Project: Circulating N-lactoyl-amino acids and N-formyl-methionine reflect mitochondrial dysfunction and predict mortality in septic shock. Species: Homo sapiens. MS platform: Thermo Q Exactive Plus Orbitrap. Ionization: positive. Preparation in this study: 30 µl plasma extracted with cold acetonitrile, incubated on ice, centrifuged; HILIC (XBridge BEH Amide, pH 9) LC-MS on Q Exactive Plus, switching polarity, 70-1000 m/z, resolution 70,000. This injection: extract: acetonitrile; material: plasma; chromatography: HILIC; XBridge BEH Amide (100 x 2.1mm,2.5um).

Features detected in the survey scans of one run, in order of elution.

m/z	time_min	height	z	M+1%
199.169	1.43	1.1e6	-	-
118.086	1.43	4.2e5	-	-
114.066	1.43	4.0e5	-	-
116.107	1.43	2.9e5	-	-
168.066	1.44	1.1e6	-	-
190.097	1.44	1.1e6	-	-
265.049	1.44	1.1e6	-	-
96.044	1.44	7.5e5	-	-
185.115	1.44	6.7e5	-	-
188.082	1.44	4.5e5	-	-
134.060	1.44	3.5e5	-	-
136.076	1.46	1.1e6	-	-
273.054	1.46	1.1e6	-	-
80.049	1.46	9.9e5	-	-
368.104	1.46	9.7e5	-	-
110.060	1.46	9.7e5	-	-
182.081	1.46	7.8e5	-	-
172.133	1.46	7.7e5	-	-
166.086	1.46	5.6e5	-	-
150.091	1.46	5.2e5	-	-
816.590	1.46	5.1e5	-	-
279.232	1.46	5.0e5	-	-
404.127	1.46	4.9e5	-	-
283.108	1.46	4.2e5	-	-
179.027	1.46	3.7e5	-	-
142.123	1.46	3.3e5	-	-
384.078	1.46	3.1e5	-	-
130.086	1.46	3.1e5	-	-
122.096	1.46	2.5e5	-	-
279.064	1.48	1.0e6	-	-
92.731	1.48	9.1e5	-	-
822.634	1.48	7.4e5	-	-
830.568	1.48	5.7e5	-	-
92.843	1.48	4.9e5	-	-
89.615	1.48	3.8e5	-	-
848.653	1.48	3.8e5	-	-
764.558	1.48	3.3e5	-	-
88.288	1.48	3.0e5	-	-
131.107	1.48	2.5e5	-	-
850.667	1.48	2.3e5	-	-
92.507	1.48	2.0e5	-	-
87.172	1.48	1.7e5	-	-
227.164	1.48	1.6e5	-	-
88.399	1.48	1.4e5	-	-
804.553	1.50	9.8e5	1	62
792.552	1.50	8.9e5	1	50
90.176	1.50	8.5e5	-	-
89.952	1.50	6.7e5	-	-
84.507	1.50	6.5e5	-	-
125.000	1.50	5.5e5	-	-
86.948	1.50	4.6e5	-	-
363.216	1.50	4.2e5	-	-
325.249	1.50	3.3e5	-	-
86.096	1.50	2.8e5	-	-
85.397	1.50	2.3e5	-	-
85.173	1.50	1.5e5	-	-
87.509	1.52	8.9e5	-	-
86.838	1.52	8.2e5	-	-
794.567	1.52	6.6e5	1	71
748.526	1.52	5.3e5	1	44
98.984	1.52	5.0e5	-	-
754.539	1.52	3.7e5	1	38
778.538	1.52	3.6e5	1	32
195.639	1.52	2.7e5	-	-
742.574	1.54	1.0e6	1	74
87.286	1.54	9.8e5	-	-
125.000	1.54	8.8e5	-	-
770.566	1.54	5.7e5	1	52
84.060	1.54	3.9e5	-	-
86.096	1.54	3.4e5	-	-
828.610	1.54	3.0e5	-	-
750.543	1.54	2.6e5	-	-
752.558	1.54	2.4e5	-	-
724.526	1.54	1.9e5	-	-
824.649	1.54	1.9e5	-	-
90.289	1.54	1.6e5	-	-
89.727	1.54	1.5e5	-	-
740.523	1.56	6.7e5	1	47
189.639	1.56	6.0e5	2	30
135.102	1.56	4.7e5	-	-
184.068	1.56	4.2e5	-	-
211.144	1.56	4.1e5	-	-
341.128	1.56	3.9e5	-	-
718.573	1.56	3.3e5	1	47
759.270	1.56	3.0e5	-	-
189.890	1.56	2.5e5	-	-
318.052	1.56	2.4e5	-	-
87.621	1.56	1.9e5	-	-
198.021	1.56	1.6e5	-	-
706.537	1.58	1.1e6	1	27
80.049	1.58	8.9e5	-	-
139.075	1.58	7.9e5	-	-
138.091	1.58	7.6e5	-	-
258.091	1.58	7.0e5	-	-
84.731	1.58	5.0e5	-	-
130.065	1.58	3.3e5	-	-
742.537	1.58	3.1e5	-	-
743.542	1.58	2.5e5	-	-
720.588	1.58	2.5e5	-	-
81.617	1.58	1.7e5	-	-
